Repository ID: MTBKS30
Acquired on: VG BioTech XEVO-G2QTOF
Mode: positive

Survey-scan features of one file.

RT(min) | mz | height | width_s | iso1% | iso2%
5.18 | 135.077 | 5.9e1 | 6 | - | -
5.19 | 123.079 | 3.8e1 | 6 | - | -
5.20 | 509.181 | 3.8e3 | 13 | 29 | -
5.20 | 491.170 | 6.1e2 | 9 | 47 | -
5.20 | 473.159 | 3.1e2 | 6 | - | -
5.24 | 445.162 | 9.0e1 | 8 | - | -
5.24 | 455.147 | 7.2e1 | 5 | - | -
5.24 | 143.087 | 4.4e1 | 8 | - | -
5.26 | 512.208 | 3.5e1 | 3 | - | -
5.29 | 591.155 | 7.7e2 | 2 | - | -
5.29 | 451.162 | 7.4e1 | 5 | - | -
5.29 | 217.087 | 6.2e1 | 9 | - | -
5.30 | 592.145 | 1.2e2 | 3 | - | -
5.30 | 465.200 | 8.4e1 | 6 | - | -
5.31 | 493.187 | 4.4e2 | 7 | - | -
5.43 | 499.197 | 1.6e2 | 6 | - | -
5.43 | 463.189 | 4.5e1 | 6 | - | -
5.44 | 527.191 | 2.6e3 | 10 | - | -
5.46 | 509.181 | 8.0e2 | 9 | - | -
5.46 | 481.188 | 3.2e2 | 11 | - | -
5.46 | 492.169 | 8.2e1 | 6 | - | -
5.46 | 451.134 | 7.7e1 | 9 | - | -
5.49 | 485.188 | 1.0e2 | 10 | - | -
5.50 | 528.196 | 7.4e2 | 8 | - | -
5.53 | 463.172 | 1.5e2 | 9 | 32 | -
5.53 | 429.180 | 2.1e1 | 7 | - | -
5.54 | 499.207 | 8.0e1 | 8 | - | -
5.56 | 492.184 | 3.6e1 | 10 | - | -
5.65 | 542.264 | 2.4e1 | 2 | - | -
5.66 | 588.262 | 6.4e2 | 2 | - | -
5.67 | 403.225 | 7.9e1 | 1 | - | -
5.68 | 385.221 | 2.6e1 | 1 | - | -
5.70 | 511.175 | 5.0e1 | 2 | - | -
5.71 | 509.179 | 5.6e2 | 4 | - | -
5.71 | 510.192 | 1.2e2 | 4 | - | -
5.71 | 481.180 | 9.1e1 | 4 | - | -
5.72 | 509.189 | 2.2e2 | 4 | - | -
5.72 | 511.201 | 7.6e1 | 4 | - | -
5.82 | 485.219 | 7.5e1 | 8 | - | -
5.85 | 511.199 | 1.8e2 | 6 | - | -
5.85 | 494.197 | 1.5e2 | 6 | - | -
5.85 | 591.148 | 1.1e2 | 6 | - | -
5.88 | 483.203 | 1.6e3 | 8 | - | -
5.88 | 609.164 | 7.0e2 | 7 | - | -
5.88 | 512.191 | 6.4e1 | 5 | - | -
5.90 | 485.207 | 4.5e1 | 7 | - | -
5.91 | 465.173 | 1.1e2 | 3 | - | -
5.91 | 611.160 | 3.8e1 | 3 | - | -
5.91 | 437.188 | 3.4e1 | 8 | - | -
5.92 | 465.193 | 1.9e2 | 4 | - | -
5.93 | 475.167 | 6.4e1 | 3 | - | -
6.04 | 509.181 | 1.9e3 | 3 | - | -
6.04 | 491.171 | 1.7e3 | 3 | 29 | 5
6.04 | 171.080 | 1.7e2 | 2 | - | -
6.05 | 511.186 | 1.3e2 | 6 | - | -
6.05 | 171.085 | 8.6e1 | 4 | - | -
6.06 | 473.153 | 4.3e1 | 3 | - | -
6.08 | 339.139 | 2.5e1 | 3 | - | -
6.20 | 511.196 | 1.7e2 | 4 | - | -
6.23 | 493.187 | 2.9e2 | 2 | - | -
6.24 | 493.197 | 1.0e2 | 3 | - | -
6.26 | 675.235 | 1.3e2 | 2 | - | -
6.32 | 491.160 | 7.3e1 | 2 | - | -
6.33 | 163.074 | 4.5e1 | 2 | - | -
6.34 | 509.182 | 1.9e3 | 4 | 39 | 9
6.36 | 491.177 | 1.6e2 | 3 | - | -
6.46 | 536.237 | 4.9e1 | 2 | - | -
6.47 | 517.227 | 2.4e2 | 2 | - | -
6.47 | 535.232 | 2.0e2 | 2 | - | -
6.48 | 295.166 | 5.8e1 | 1 | - | -
6.50 | 518.239 | 6.2e1 | 1 | - | -
6.63 | 491.166 | 3.9e2 | 3 | - | -
6.63 | 509.178 | 1.8e3 | 3 | 32 | 4
6.63 | 528.193 | 9.0e2 | 3 | 20 | -
6.63 | 492.174 | 2.3e2 | 3 | - | -
6.63 | 511.197 | 1.5e2 | 3 | - | -
6.64 | 527.190 | 2.8e3 | 4 | 33 | 6
6.64 | 213.085 | 4.7e1 | 3 | - | -
6.65 | 491.154 | 1.7e2 | 3 | - | -
6.65 | 466.153 | 7.7e1 | 3 | - | -
6.66 | 159.079 | 6.7e1 | 4 | - | -
6.67 | 463.177 | 5.0e1 | 4 | - | -
6.69 | 529.193 | 1.0e2 | 1 | - | -
7.70 | 430.178 | 6.6e1 | 4 | - | -
7.72 | 511.196 | 2.3e3 | 5 | 30 | 11
7.72 | 493.186 | 1.3e3 | 4 | 31 | 6
7.72 | 451.174 | 1.8e2 | 4 | - | -
7.72 | 171.078 | 8.9e1 | 3 | - | -
7.75 | 475.170 | 1.5e2 | 4 | - | -
7.75 | 387.157 | 6.7e1 | 4 | - | -
7.75 | 143.083 | 6.1e1 | 4 | - | -
7.75 | 131.087 | 5.7e1 | 4 | - | -
7.78 | 494.193 | 1.2e2 | 1 | - | -
7.79 | 475.181 | 6.7e1 | 2 | - | -
7.80 | 512.194 | 1.2e2 | 1 | - | -
10.91 | 109.102 | 7.0e1 | 3 | - | -
10.93 | 267.261 | 6.5e1 | 7 | - | -
11.14 | 623.290 | 9.1e1 | 3 | - | -
11.18 | 533.248 | 3.4e2 | 4 | - | -
11.19 | 593.277 | 2.9e3 | 2 | 42 | -
11.40 | 433.245 | 1.6e2 | 5 | - | -
11.40 | 447.213 | 1.3e2 | 3 | - | -
11.40 | 519.242 | 5.2e1 | 5 | - | -
11.41 | 607.292 | 2.5e4 | 4 | 42 | 11
11.41 | 547.271 | 3.7e3 | 4 | 41 | -
11.41 | 460.228 | 6.3e2 | 4 | - | -
11.41 | 606.282 | 4.0e2 | 4 | - | -
11.41 | 462.245 | 1.7e2 | 4 | - | -
11.41 | 473.235 | 1.5e2 | 3 | - | -
11.41 | 515.248 | 5.1e1 | 5 | - | -
11.42 | 575.259 | 1.3e2 | 4 | - | -
11.42 | 433.221 | 1.2e2 | 3 | - | -
11.42 | 505.221 | 1.1e2 | 3 | - | -
11.42 | 431.194 | 5.7e1 | 3 | - | -
11.43 | 474.239 | 1.2e2 | 4 | - | -
11.62 | 785.461 | 3.1e3 | 6 | 64 | 22
11.63 | 788.465 | 1.8e2 | 5 | - | -
11.64 | 788.493 | 9.8e1 | 4 | - | -
11.65 | 786.478 | 5.4e2 | 7 | - | -
11.86 | 813.491 | 4.0e3 | 7 | 55 | 24
12.50 | 97.968 | 2.6e1 | 6 | - | -
13.16 | 97.966 | 5.1e1 | 10 | - | -
13.52 | 97.968 | 2.2e1 | 7 | - | -
14.28 | 97.966 | 5.7e1 | 5 | - | -
14.82 | 97.969 | 3.9e1 | 5 | - | -
